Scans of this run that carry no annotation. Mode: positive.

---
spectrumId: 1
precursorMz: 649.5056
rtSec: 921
ions:
  88.113: 163
  562.404: 1000

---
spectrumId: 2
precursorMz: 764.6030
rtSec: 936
ions:
  88.113: 51
  102.128: 758
  413.266: 40
  579.534: 1000

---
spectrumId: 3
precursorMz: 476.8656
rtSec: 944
ions:
  88.113: 79
  254.891: 68
  263.084: 69
  347.991: 158
  356.945: 1000
  416.908: 259
  416.982: 778

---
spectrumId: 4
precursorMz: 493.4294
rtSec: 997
ions:
  60.083: 28
  102.128: 1000
  103.132: 273
  476.301: 24

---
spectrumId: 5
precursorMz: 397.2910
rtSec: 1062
ions:
  59.062: 20
  88.113: 78
  102.130: 53
  128.953: 19
  130.888: 9
  155.031: 70
  173.041: 76
  216.948: 124
  232.929: 21
  232.946: 13
  232.961: 97
  256.961: 166
  258.939: 113
  276.909: 21
  276.946: 294
  277.002: 18
  277.037: 23
  285.167: 98
  296.202: 19
  318.957: 27
  336.907: 10
  336.971: 427
  337.039: 15
  337.053: 40
  337.111: 35
  337.135: 15
  337.176: 15
  337.195: 15
  338.967: 292
  379.296: 21
  397.296: 1000

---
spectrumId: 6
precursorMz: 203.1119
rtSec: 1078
ions:
  82.999: 1000
  101.010: 678
  101.950: 25
  101.959: 22
  102.014: 20
  102.102: 25
  110.999: 23
  119.019: 31
  125.027: 22
  128.957: 22
  143.017: 132
  143.035: 78
  143.055: 736
  161.968: 57
  186.116: 27
  203.112: 273

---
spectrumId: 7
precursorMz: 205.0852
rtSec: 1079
ions:
  58.986: 41
  84.996: 1000
  103.007: 497
  118.088: 584
  127.963: 105
  128.956: 80
  145.003: 64
  145.012: 106
  145.053: 436
  149.023: 22
  163.057: 45
  169.963: 224
  170.978: 69
  172.929: 23
  186.993: 72
  187.071: 72
  187.985: 24
  205.087: 234

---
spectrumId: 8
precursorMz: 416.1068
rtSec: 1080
ions:
  88.113: 1000
  216.952: 127
  234.890: 151
  250.918: 58
  256.965: 162
  257.975: 118
  270.892: 61
  294.921: 63
  295.908: 169
  295.932: 37
  312.998: 65
  327.923: 44
  355.933: 70
  355.955: 93
  374.921: 48
  374.943: 48
  381.331: 24
  399.351: 221
  416.109: 670

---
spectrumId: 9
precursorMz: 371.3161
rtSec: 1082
ions:
  59.064: 1000
  88.113: 414
  102.135: 86
  111.037: 67
  129.058: 175
  147.064: 129
  168.980: 83
  248.988: 101
  251.069: 67
  253.145: 34
  259.196: 68
  267.044: 243
  293.019: 109
  311.047: 187
  311.113: 112
  371.317: 338

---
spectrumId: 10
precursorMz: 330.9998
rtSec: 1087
ions:
  88.115: 80
  91.053: 337
  92.059: 126
  98.985: 918
  100.992: 26
  149.023: 431
  150.026: 208
  167.915: 34
  174.993: 169
  176.989: 522
  194.901: 27
  205.088: 159
  206.091: 155
  211.068: 19
  224.060: 29
  228.897: 30
  252.995: 406
  254.986: 282
  255.009: 63
  270.912: 172
  270.979: 54
  271.029: 32
  271.930: 54
  288.852: 33
  312.921: 162
  312.999: 46
  314.142: 823
  331.001: 1000

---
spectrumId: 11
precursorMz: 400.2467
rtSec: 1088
ions:
  74.099: 27
  88.113: 1000
  98.978: 21
  121.065: 51
  165.093: 73
  180.980: 21
  216.947: 42
  256.964: 137
  257.965: 117
  271.153: 346
  279.929: 32
  279.985: 21
  337.989: 23
  338.974: 102
  339.972: 260
  340.083: 26
  355.113: 24
  358.970: 50
  382.050: 28
  383.279: 398
  400.249: 429

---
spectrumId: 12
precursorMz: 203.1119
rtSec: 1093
ions:
  82.999: 1000
  101.010: 696
  101.951: 58
  101.972: 42
  102.124: 20
  102.956: 20
  102.967: 25
  111.007: 54
  142.973: 29
  143.018: 163
  143.055: 873
  161.064: 65
  161.097: 41
  161.966: 75
  162.007: 24
  185.082: 33
  186.122: 59
  203.113: 349

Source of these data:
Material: lipid standards
Run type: standard
Study: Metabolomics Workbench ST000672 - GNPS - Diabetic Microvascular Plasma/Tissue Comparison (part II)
